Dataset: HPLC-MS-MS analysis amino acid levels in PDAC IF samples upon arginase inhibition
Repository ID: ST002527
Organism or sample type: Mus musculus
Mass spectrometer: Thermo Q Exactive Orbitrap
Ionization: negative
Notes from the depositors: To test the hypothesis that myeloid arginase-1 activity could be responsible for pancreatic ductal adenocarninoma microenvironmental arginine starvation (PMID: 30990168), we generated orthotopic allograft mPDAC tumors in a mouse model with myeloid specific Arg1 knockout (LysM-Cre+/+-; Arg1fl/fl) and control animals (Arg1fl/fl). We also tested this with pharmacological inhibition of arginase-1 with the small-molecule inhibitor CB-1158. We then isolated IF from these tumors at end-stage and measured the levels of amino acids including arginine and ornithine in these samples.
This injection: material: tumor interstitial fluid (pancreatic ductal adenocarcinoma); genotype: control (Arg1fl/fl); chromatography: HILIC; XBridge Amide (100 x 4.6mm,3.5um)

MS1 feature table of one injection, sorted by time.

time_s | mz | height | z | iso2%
510 | 173.093 | 4.1e5 | - | -
510 | 309.046 | 2.6e5 | - | -
510 | 132.868 | 1.2e5 | - | -
510 | 116.888 | 1.1e5 | - | -
510 | 291.036 | 8.2e4 | - | -
510 | 147.036 | 7.9e4 | - | -
510 | 268.104 | 7.5e4 | - | -
510 | 136.991 | 6.7e4 | - | -
510 | 134.865 | 6.4e4 | - | -
512 | 196.075 | 1.2e5 | - | -
512 | 63.962 | 1.2e5 | - | -
512 | 117.028 | 9.1e4 | - | -
512 | 147.024 | 7.7e4 | - | -
512 | 95.025 | 5.3e4 | - | -
512 | 246.029 | 4.9e4 | - | -
512 | 250.130 | 4.8e4 | - | -
512 | 88.049 | 4.2e4 | - | -
512 | 200.020 | 3.7e4 | - | -
513 | 170.044 | 3.8e5 | - | -
513 | 89.038 | 1.8e5 | - | -
513 | 88.019 | 1.5e5 | - | -
513 | 125.900 | 1.3e5 | - | -
513 | 310.126 | 1.2e5 | - | -
513 | 365.136 | 9.4e4 | - | -
513 | 172.958 | 7.9e4 | - | -
513 | 127.897 | 7.7e4 | - | -
513 | 167.878 | 7.6e4 | - | -
513 | 174.051 | 7.2e4 | - | -
513 | 88.213 | 6.7e4 | - | -
513 | 98.967 | 6.4e4 | - | -
513 | 89.009 | 5.1e4 | - | -
513 | 126.905 | 4.7e4 | - | -
513 | 198.071 | 4.5e4 | - | -
513 | 138.987 | 3.6e4 | - | -
513 | 188.016 | 2.9e4 | - | -
515 | 186.017 | 2.9e5 | - | -
515 | 142.999 | 2.8e5 | - | -
515 | 291.167 | 2.1e5 | - | -
515 | 96.970 | 2.1e5 | - | -
515 | 122.025 | 1.8e5 | - | -
515 | 299.088 | 1.4e5 | - | -
515 | 188.021 | 1.1e5 | - | -
515 | 206.103 | 1.0e5 | - | -
515 | 91.044 | 9.0e4 | - | -
515 | 203.994 | 6.6e4 | - | -
515 | 166.984 | 5.1e4 | - | -
515 | 112.988 | 4.1e4 | - | -
515 | 241.092 | 3.7e4 | - | -
515 | 156.053 | 3.5e4 | - | -
515 | 100.004 | 3.3e4 | - | -
515 | 148.062 | 3.2e4 | - | -
516 | 212.065 | 4.1e5 | - | -
516 | 298.114 | 3.8e5 | - | -
516 | 228.039 | 2.9e5 | - | -
516 | 177.040 | 2.8e5 | - | -
516 | 261.131 | 2.8e5 | - | -
516 | 166.015 | 2.6e5 | - | -
516 | 303.125 | 2.1e5 | - | -
516 | 89.037 | 1.9e5 | - | -
516 | 166.039 | 1.8e5 | - | -
516 | 283.114 | 1.3e5 | - | -
516 | 117.056 | 1.2e5 | - | -
516 | 253.050 | 9.5e4 | - | -
516 | 180.088 | 8.9e4 | - | -
516 | 160.025 | 7.9e4 | - | -
516 | 123.058 | 7.8e4 | - | -
516 | 94.981 | 7.3e4 | - | -
516 | 184.028 | 6.8e4 | - | -
516 | 168.036 | 6.2e4 | - | -
516 | 190.025 | 5.3e4 | - | -
516 | 253.056 | 4.8e4 | - | -
516 | 257.066 | 4.8e4 | - | -
516 | 228.064 | 4.5e4 | - | -
516 | 288.051 | 4.3e4 | - | -
516 | 297.109 | 4.0e4 | - | -
516 | 118.185 | 3.7e4 | - | -
518 | 131.059 | 1.5e5 | - | -
518 | 118.055 | 1.4e5 | - | -
518 | 216.028 | 7.5e4 | - | -
518 | 169.877 | 6.8e4 | - | -
518 | 287.076 | 5.3e4 | - | -
518 | 307.079 | 3.4e4 | - | -
518 | 221.039 | 3.3e4 | - | -
519 | 89.047 | 3.3e5 | 1 | 11
519 | 200.054 | 1.4e5 | - | -
519 | 88.045 | 9.8e4 | - | -
519 | 88.046 | 9.4e4 | - | -
519 | 88.051 | 8.3e4 | - | -
519 | 249.120 | 6.0e4 | - | -
519 | 85.005 | 4.9e4 | - | -
519 | 485.142 | 3.9e4 | - | -
519 | 87.868 | 3.3e4 | - | -
519 | 230.037 | 2.8e4 | - | -
520 | 133.055 | 4.5e5 | - | -
520 | 133.031 | 2.1e5 | - | -
520 | 345.143 | 2.1e5 | - | -
520 | 75.013 | 1.4e5 | - | -
520 | 132.303 | 9.9e4 | - | -
520 | 122.064 | 9.7e4 | - | -
520 | 89.201 | 7.9e4 | - | -
